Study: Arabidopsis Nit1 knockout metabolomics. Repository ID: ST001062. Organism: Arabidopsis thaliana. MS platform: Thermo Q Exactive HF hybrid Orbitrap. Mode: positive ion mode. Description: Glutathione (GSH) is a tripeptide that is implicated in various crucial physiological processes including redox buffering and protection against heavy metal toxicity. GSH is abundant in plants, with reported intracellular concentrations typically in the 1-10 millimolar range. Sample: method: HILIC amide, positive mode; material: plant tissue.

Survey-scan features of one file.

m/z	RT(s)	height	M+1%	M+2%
392.0568	143	6.9e5	-	-
350.1238	143	6.3e5	-	-
223.1331	143	2.2e6	-	-
160.0758	143	1.8e6	-	-
354.1010	143	1.7e6	-	-
207.1785	143	1.1e6	-	-
274.1408	143	8.0e5	-	-
345.1447	143	5.6e5	-	-
205.1225	144	9.0e5	-	-
362.1449	145	5.0e6	-	-
316.2122	145	2.4e6	20	-
183.0654	146	3.4e6	-	-
118.0652	146	2.8e6	-	-
257.1022	147	1.6e6	-	-
97.0285	147	1.4e6	-	-
316.1394	147	1.3e6	19	-
147.0442	147	8.6e5	-	-
363.1476	147	7.2e5	-	-
132.1020	147	7.0e5	-	-
109.0432	147	6.2e5	-	-
464.2129	147	6.2e5	-	-
383.0741	147	5.8e5	-	-
254.1600	148	3.5e6	10	-
116.1435	148	2.4e6	-	-
145.0497	148	1.7e6	-	-
191.1432	148	3.0e6	16	-
118.0652	148	2.5e6	-	-
133.1013	148	1.4e6	-	-
137.0962	148	1.1e6	-	-
85.0285	148	1.0e6	-	-
117.0370	148	9.9e5	-	-
330.1044	148	9.7e5	-	-
237.1335	148	9.5e5	-	-
163.0602	148	7.2e5	-	-
155.0703	148	6.3e5	-	-
149.1366	148	1.6e6	-	-
122.0965	148	1.4e6	-	-
266.1601	148	1.2e6	-	-
151.1400	148	8.5e5	-	-
214.0777	149	7.3e5	-	-
214.0803	149	7.3e5	-	-
158.0271	150	4.3e6	-	-
214.1020	150	6.3e5	-	-
119.0527	150	4.7e6	5	4
164.0741	150	2.3e6	-	-
431.3927	150	2.3e6	28	-
101.0599	150	6.1e5	-	-
118.0652	151	2.2e6	-	-
271.1655	151	1.4e6	-	-
223.0539	151	7.2e5	-	-
388.2004	151	2.0e6	16	-
364.1970	152	1.1e6	-	-
209.1539	152	1.9e6	15	-
369.1911	152	9.9e5	19	-
92.0370	152	9.6e5	-	-
285.0973	152	9.2e5	-	-
383.1453	152	6.7e5	-	-
285.1336	152	6.6e5	-	-
176.0707	152	6.6e5	-	-
302.1238	153	3.0e6	13	-
281.1598	153	2.7e6	13	-
373.1430	153	1.4e6	24	-
119.1260	153	8.9e5	-	-
403.3615	153	2.6e6	24	-
119.1068	153	2.3e6	8	-
149.0963	153	6.6e5	-	-
165.1276	154	1.6e6	12	-
425.1576	154	5.8e5	36	-
387.2018	155	1.6e6	-	-
189.1276	155	1.1e6	17	-
183.1382	155	9.7e5	-	-
123.0806	155	7.4e5	-	-
147.1169	155	6.7e5	-	-
167.1068	155	5.6e5	-	-
417.1330	155	3.1e6	18	-
192.0657	155	2.3e6	11	-
74.0965	155	1.3e6	-	-
107.0857	155	1.0e6	-	-
221.1175	155	7.5e5	-	-
321.1085	155	7.4e5	-	-
234.1339	155	6.8e5	-	-
100.8781	155	6.3e5	-	-
237.1124	156	3.3e6	15	-
103.4003	156	6.4e5	-	-
101.8453	156	6.1e5	-	-
102.4114	156	5.6e5	-	-
371.2069	156	1.7e6	20	-
146.0603	156	8.7e5	-	-
146.1177	157	4.3e6	9	-
375.3301	157	3.1e6	28	-
106.0500	157	1.2e6	-	-
310.1323	157	7.0e5	-	-
318.0976	157	6.4e5	-	-
105.0489	157	6.4e5	-	-
86.0965	157	5.5e5	-	-
116.0707	157	1.9e6	-	-
359.1705	157	1.6e6	18	-
336.1081	157	1.2e6	16	-
387.1216	157	1.1e6	21	-
535.1816	157	9.3e5	31	-
